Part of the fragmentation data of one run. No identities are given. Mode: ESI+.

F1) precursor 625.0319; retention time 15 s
169.9841 | 13; 198.0834 | 9; 289.9410 | 9; 333.9673 | 9; 415.9762 | 10; 540.0044 | 16; 541.0076 | 11; 558.0213 | 12; 622.0283 | 100; 623.0305 | 42

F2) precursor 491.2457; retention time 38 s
112.1127 | 23; 127.0858 | 26; 159.0581 | 38; 169.0954 | 82; 201.0688 | 54; 217.0864 | 27; 222.1588 | 26; 240.1706 | 60; 306.1304 | 26; 491.2446 | 100

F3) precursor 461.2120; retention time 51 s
129.0660 | 14; 129.1057 | 14; 153.0564 | 14; 158.0856 | 10; 183.1182 | 11; 200.1081 | 10; 224.0909 | 12; 242.0983 | 100; 243.1044 | 27; 244.0873 | 12

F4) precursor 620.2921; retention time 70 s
331.9528 | 16; 351.9592 | 10; 393.9697 | 21; 413.9756 | 12; 415.9719 | 15; 455.9844 | 20; 475.9927 | 22; 477.9887 | 32; 540.0054 | 100; 558.0175 | 38

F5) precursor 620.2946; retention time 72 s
331.9554 | 17; 393.9708 | 26; 413.9773 | 16; 415.9713 | 16; 455.9879 | 25; 475.9939 | 29; 477.9891 | 49; 540.0055 | 100; 541.0108 | 15; 558.0170 | 44

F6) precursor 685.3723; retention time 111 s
136.0743 | 26; 155.0816 | 27; 200.1037 | 100; 214.1197 | 28; 227.1746 | 26; 228.1336 | 26; 271.1741 | 43; 295.0785 | 30; 396.1906 | 28; 685.3628 | 25

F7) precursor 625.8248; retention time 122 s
217.1365 | 4; 331.9514 | 4; 477.9872 | 5; 540.0046 | 7; 541.0072 | 14; 558.0129 | 4; 559.0212 | 5; 622.0278 | 30; 623.0306 | 100; 624.0311 | 25

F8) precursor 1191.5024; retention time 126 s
337.2510 | 10; 462.2666 | 100; 463.2699 | 26; 480.2764 | 66; 481.2794 | 19; 498.2877 | 56; 499.2910 | 14; 516.2969 | 14; 1013.5782 | 12; 1031.5903 | 13

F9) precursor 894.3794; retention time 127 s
319.2419 | 5; 337.2509 | 26; 338.2528 | 7; 462.2663 | 100; 463.2693 | 26; 464.2645 | 8; 480.2763 | 45; 481.2798 | 16; 498.2872 | 25; 499.2910 | 9

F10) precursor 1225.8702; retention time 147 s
337.2519 | 4; 355.2634 | 63; 356.2663 | 14; 373.2740 | 100; 374.2767 | 20; 391.2835 | 15; 392.2864 | 4; 409.2928 | 3; 817.5801 | 6; 818.5829 | 3

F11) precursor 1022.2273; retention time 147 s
159.1166 | 4; 337.2518 | 8; 355.2628 | 95; 356.2657 | 23; 373.2729 | 100; 374.2759 | 29; 375.2787 | 4; 391.2826 | 14; 392.2876 | 4; 817.5798 | 3

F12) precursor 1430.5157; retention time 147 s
355.2629 | 43; 356.2656 | 12; 373.2737 | 100; 374.2769 | 22; 375.2794 | 4; 391.2837 | 21; 392.2862 | 6; 409.2931 | 4; 817.5811 | 15; 818.5828 | 8

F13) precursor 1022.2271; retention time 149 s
313.2141 | 3; 337.2522 | 13; 355.1968 | 3; 355.2622 | 67; 356.2654 | 23; 373.2727 | 100; 374.2753 | 26; 375.2781 | 4; 391.2825 | 13; 817.5807 | 3

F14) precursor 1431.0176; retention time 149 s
337.2517 | 5; 355.2622 | 46; 356.2651 | 12; 373.2726 | 100; 374.2763 | 29; 375.2765 | 5; 391.2832 | 18; 392.2863 | 6; 817.5800 | 13; 818.5876 | 8

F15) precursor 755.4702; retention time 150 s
297.1847 | 69; 315.1945 | 100; 316.1991 | 25; 329.1734 | 63; 347.1829 | 28; 355.2622 | 70; 371.2562 | 50; 373.2722 | 32; 389.2682 | 27; 407.2774 | 26

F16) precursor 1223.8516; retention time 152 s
337.2523 | 7; 355.2633 | 54; 356.2657 | 13; 371.2577 | 9; 373.2734 | 100; 374.2768 | 23; 391.2838 | 81; 392.2866 | 19; 407.2790 | 10; 817.5809 | 11

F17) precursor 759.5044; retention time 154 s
184.0732 | 67; 287.1995 | 28; 305.2105 | 100; 306.2132 | 26; 333.2046 | 17; 350.2057 | 14; 355.2603 | 75; 356.2664 | 23; 373.2703 | 49; 374.2760 | 16

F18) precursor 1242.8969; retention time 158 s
355.2631 | 8; 373.2746 | 100; 374.2773 | 23; 375.2794 | 3; 391.2843 | 9; 426.3212 | 29; 427.3242 | 6; 799.5714 | 4; 817.5820 | 22; 818.5850 | 10

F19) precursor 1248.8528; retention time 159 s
373.2733 | 100; 374.2766 | 70; 375.2789 | 20; 426.3206 | 29; 427.3235 | 27; 431.2763 | 83; 432.2791 | 23; 818.5838 | 21; 819.5870 | 18; 839.5633 | 19

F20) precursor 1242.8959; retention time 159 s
355.2630 | 9; 373.2740 | 100; 374.2771 | 20; 391.2833 | 8; 426.3209 | 25; 427.3239 | 7; 431.2760 | 3; 799.5710 | 4; 817.5820 | 19; 818.5834 | 8

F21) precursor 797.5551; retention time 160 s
247.1690 | 7; 261.1848 | 5; 335.2356 | 6; 353.2465 | 15; 355.2620 | 63; 356.2646 | 17; 371.2580 | 8; 373.2727 | 100; 374.2758 | 25; 389.2681 | 15

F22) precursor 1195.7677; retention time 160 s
184.0685 | 7; 343.1702 | 49; 344.1757 | 15; 355.2641 | 14; 373.2714 | 100; 374.2763 | 29; 375.2766 | 5; 380.2076 | 6; 391.2859 | 12; 817.5791 | 10

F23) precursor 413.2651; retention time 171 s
105.0676 | 10; 107.0846 | 11; 121.0980 | 8; 133.0975 | 8; 145.1019 | 9; 147.1168 | 11; 159.1154 | 13; 161.1300 | 11; 255.2158 | 11; 413.2645 | 100

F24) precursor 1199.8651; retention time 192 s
415.2818 | 100; 416.2847 | 25; 417.2878 | 4; 433.2922 | 25; 434.2952 | 7; 807.5728 | 18; 808.5756 | 8; 809.5773 | 2

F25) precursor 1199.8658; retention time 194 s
415.2819 | 100; 416.2847 | 23; 417.2878 | 3; 433.2923 | 23; 434.2952 | 6; 807.5729 | 17; 808.5760 | 7; 809.5796 | 2

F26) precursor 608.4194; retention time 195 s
161.1324 | 9; 215.1805 | 10; 339.2705 | 9; 357.2778 | 100; 358.2808 | 16; 429.2318 | 10; 431.2453 | 29; 447.2434 | 17; 449.2562 | 28; 467.2679 | 17

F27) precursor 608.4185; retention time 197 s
247.1700 | 12; 339.2647 | 11; 357.2778 | 100; 358.2824 | 28; 431.2459 | 24; 447.2389 | 15; 449.2597 | 30; 450.2602 | 12; 465.2555 | 13; 467.2666 | 13

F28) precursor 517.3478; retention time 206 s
86.0950 | 4; 104.1062 | 15; 124.9992 | 7; 133.1014 | 2; 184.0728 | 100; 185.0806 | 2; 258.1100 | 3; 313.2695 | 2; 502.3315 | 4; 517.3511 | 13

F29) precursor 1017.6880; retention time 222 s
104.1070 | 23; 184.0734 | 100; 185.0739 | 7; 459.2395 | 16; 496.3390 | 31; 497.3392 | 14; 518.3220 | 14; 522.3578 | 28; 523.3564 | 14; 1017.6921 | 8

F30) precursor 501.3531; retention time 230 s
83.0893 | 6; 104.1051 | 6; 105.0570 | 6; 113.0580 | 7; 184.0719 | 8; 209.1203 | 6; 277.1772 | 8; 335.1689 | 6; 445.2577 | 16; 501.3527 | 100

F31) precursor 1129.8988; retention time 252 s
149.1324 | 4; 195.1374 | 4; 209.1533 | 4; 263.1996 | 4; 323.2716 | 5; 341.2827 | 15; 359.2944 | 100; 360.2976 | 24; 361.3002 | 4; 754.5306 | 4

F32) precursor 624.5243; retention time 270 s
323.2551 | 65; 324.2585 | 14; 331.9526 | 3; 393.9709 | 5; 455.9875 | 4; 475.9957 | 3; 477.9901 | 6; 540.0059 | 15; 558.0186 | 6; 622.0283 | 100

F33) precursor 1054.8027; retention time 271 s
146.9810 | 35; 549.4875 | 9; 571.4677 | 29; 572.4752 | 10; 695.4619 | 36; 696.4628 | 17; 697.4659 | 6; 754.5350 | 100; 755.5368 | 49; 756.5438 | 12

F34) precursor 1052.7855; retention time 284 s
146.9816 | 29; 549.4890 | 16; 571.4719 | 18; 572.4740 | 15; 695.4600 | 48; 696.4615 | 15; 697.4738 | 8; 754.5328 | 100; 755.5394 | 53; 756.5422 | 20

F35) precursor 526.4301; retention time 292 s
104.1079 | 28; 133.0850 | 37; 178.1127 | 10; 184.0730 | 100; 195.1299 | 11; 203.1081 | 11; 263.1100 | 10; 264.2612 | 10; 277.2326 | 13; 341.3029 | 14

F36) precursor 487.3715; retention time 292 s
154.0644 | 6; 166.0982 | 7; 169.0861 | 7; 171.0962 | 6; 187.0819 | 7; 197.0808 | 9; 217.1057 | 6; 414.3114 | 6; 485.3570 | 9; 487.3690 | 100

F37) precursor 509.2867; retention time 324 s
153.0578 | 8; 159.1281 | 8; 174.0945 | 8; 175.1566 | 8; 203.1850 | 9; 244.2108 | 8; 257.0745 | 8; 311.1282 | 8; 373.2146 | 21; 509.2853 | 100

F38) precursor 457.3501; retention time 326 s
118.0736 | 9; 135.0477 | 10; 147.0789 | 9; 155.0871 | 9; 161.1311 | 10; 185.1342 | 9; 191.1101 | 9; 225.1722 | 9; 241.1582 | 12; 457.3488 | 100

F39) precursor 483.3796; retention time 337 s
125.0639 | 5; 161.1391 | 7; 165.0903 | 27; 166.0921 | 9; 321.2784 | 8; 322.2733 | 6; 463.3418 | 5; 468.4069 | 7; 481.3639 | 8; 483.3800 | 100

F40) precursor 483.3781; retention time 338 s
120.0880 | 6; 149.0975 | 6; 165.0896 | 10; 204.1911 | 5; 224.1723 | 5; 313.2699 | 6; 321.2087 | 7; 321.2713 | 17; 481.3617 | 9; 483.3789 | 100

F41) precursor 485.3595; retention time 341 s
159.0478 | 10; 159.1156 | 9; 166.9773 | 8; 181.0601 | 8; 265.1752 | 10; 321.2715 | 30; 399.3228 | 11; 440.8934 | 8; 483.3793 | 18; 485.3618 | 100

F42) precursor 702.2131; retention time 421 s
184.0714 | 39; 223.0638 | 56; 285.0109 | 39; 299.0613 | 55; 355.0686 | 100; 356.0693 | 32; 359.0281 | 62; 360.0269 | 26; 371.1001 | 25; 429.0874 | 43

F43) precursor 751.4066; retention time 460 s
106.0514 | 10; 117.0911 | 10; 146.9777 | 11; 571.4813 | 11; 694.5137 | 10; 709.3810 | 100; 710.3883 | 56; 711.3798 | 43; 712.3776 | 17; 749.0106 | 14

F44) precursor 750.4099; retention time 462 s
87.0472 | 13; 184.0736 | 36; 300.2722 | 13; 507.2961 | 10; 655.3338 | 10; 666.9106 | 11; 709.3782 | 100; 710.3901 | 46; 711.3730 | 56; 712.3791 | 16

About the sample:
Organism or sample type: Mus musculus
Instrument: impact
Material: feces
Genotype: ApoE knockout
Dataset: ApoE-Knockout Mice Hypoxia Antibiotics
